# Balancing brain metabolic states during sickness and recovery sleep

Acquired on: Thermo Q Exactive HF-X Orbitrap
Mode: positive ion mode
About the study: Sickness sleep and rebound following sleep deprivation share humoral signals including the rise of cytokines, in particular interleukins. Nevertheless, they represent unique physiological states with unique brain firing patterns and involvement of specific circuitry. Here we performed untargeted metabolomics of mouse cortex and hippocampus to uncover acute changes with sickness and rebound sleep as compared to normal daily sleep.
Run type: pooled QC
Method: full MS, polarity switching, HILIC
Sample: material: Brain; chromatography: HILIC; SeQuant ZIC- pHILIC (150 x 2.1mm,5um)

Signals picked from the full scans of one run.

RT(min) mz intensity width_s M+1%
1.61 731.606 4.4e6 19 -
1.61 228.232 2.2e6 18 -
1.61 280.263 1.6e6 14 -
1.61 284.266 1.5e6 13 -
1.61 743.639 9.8e5 16 -
1.61 211.169 9.6e5 7 -
1.61 133.101 8.8e5 17 -
1.61 256.227 8.0e5 19 -
1.61 145.101 7.4e5 12 -
1.61 765.525 6.4e5 8 -
1.63 230.211 3.0e6 12 -
1.63 464.313 2.5e6 13 -
1.63 200.201 2.0e6 14 -
1.63 254.248 1.4e6 11 -
1.63 292.175 1.2e6 10 -
1.63 458.234 1.2e6 19 -
1.65 214.180 3.2e6 9 -
1.65 284.308 2.7e6 21 -
1.65 200.164 1.7e6 11 -
1.65 285.290 1.7e6 11 -
1.65 580.360 1.2e6 13 -
1.65 193.159 1.0e6 9 -
1.65 530.324 1.0e6 12 -
1.65 460.268 9.2e5 8 -
1.65 99.044 8.0e5 16 -
1.65 111.080 7.5e5 19 -
1.65 167.107 5.5e5 19 -
1.67 502.292 3.8e6 12 39
1.67 480.308 3.2e6 11 30
1.67 123.080 1.5e6 15 -
1.67 186.149 1.3e6 12 -
1.67 594.376 1.2e6 12 -
1.67 109.065 9.2e5 8 -
1.67 253.154 8.4e5 18 -
1.67 438.297 8.4e5 10 -
1.67 274.201 8.0e5 9 -
1.67 741.639 7.9e5 13 -
1.67 230.140 7.8e5 11 -
1.67 570.282 5.9e5 6 -
1.67 339.345 5.5e5 12 -
1.67 290.159 5.4e5 8 -
1.69 568.339 3.8e6 11 -
1.69 432.280 2.6e6 11 -
1.69 133.065 1.6e6 6 -
1.69 476.306 1.3e6 8 -
1.69 402.233 1.0e6 11 -
1.69 115.075 9.1e5 15 -
1.69 440.211 6.7e5 11 -
1.69 74.060 4.6e5 6 -
1.70 388.254 3.9e6 8 21
1.70 156.138 3.5e6 15 -
1.70 169.086 1.1e6 16 -
1.70 183.101 8.8e5 12 -
1.70 371.227 6.1e5 7 -
1.72 360.318 5.0e6 6 -
1.72 448.341 2.6e6 10 -
1.72 220.109 2.6e6 10 -
1.72 360.060 1.6e6 6 -
1.72 550.386 1.4e6 12 -
1.72 358.207 1.0e6 10 -
1.72 260.222 8.7e5 9 -
1.72 113.060 6.2e5 9 -
1.72 192.102 5.3e5 7 -
1.72 608.392 4.4e5 8 -
1.74 109.101 2.9e6 27 -
1.74 184.073 2.5e6 10 -
1.74 327.201 2.1e6 7 -
1.74 424.341 1.8e6 9 24
1.74 482.323 1.7e6 13 -
1.74 314.180 1.7e6 8 -
1.74 122.096 1.6e6 7 -
1.74 232.190 8.8e5 15 -
1.74 204.123 5.2e5 12 -
1.74 749.530 4.3e5 6 -
1.74 546.355 4.2e5 7 -
1.76 398.326 5.0e6 7 29
1.76 135.101 3.2e6 26 -
1.76 256.131 2.6e6 6 -
1.76 155.107 1.2e6 17 -
1.76 569.342 1.1e6 9 -
1.76 428.373 9.6e5 9 -
1.76 517.429 8.9e5 10 -
1.76 480.344 6.9e5 6 -
1.78 206.175 4.5e6 9 -
1.78 494.324 3.2e6 6 28
1.78 520.340 2.6e6 7 33
1.78 158.117 1.4e6 6 -
1.78 124.083 1.1e6 7 -
1.78 108.081 9.3e5 6 -
1.78 141.091 8.5e5 16 -
1.78 212.164 8.2e5 9 -
1.78 151.112 7.2e5 10 -
1.78 284.311 4.7e5 16 -
1.80 370.295 4.3e6 4 -
1.80 185.128 2.3e6 6 -
1.80 270.154 2.2e6 4 -
1.80 166.097 2.1e6 7 -
1.80 116.107 1.7e6 6 -
1.80 346.222 1.6e6 4 -
1.80 165.113 1.1e6 9 -
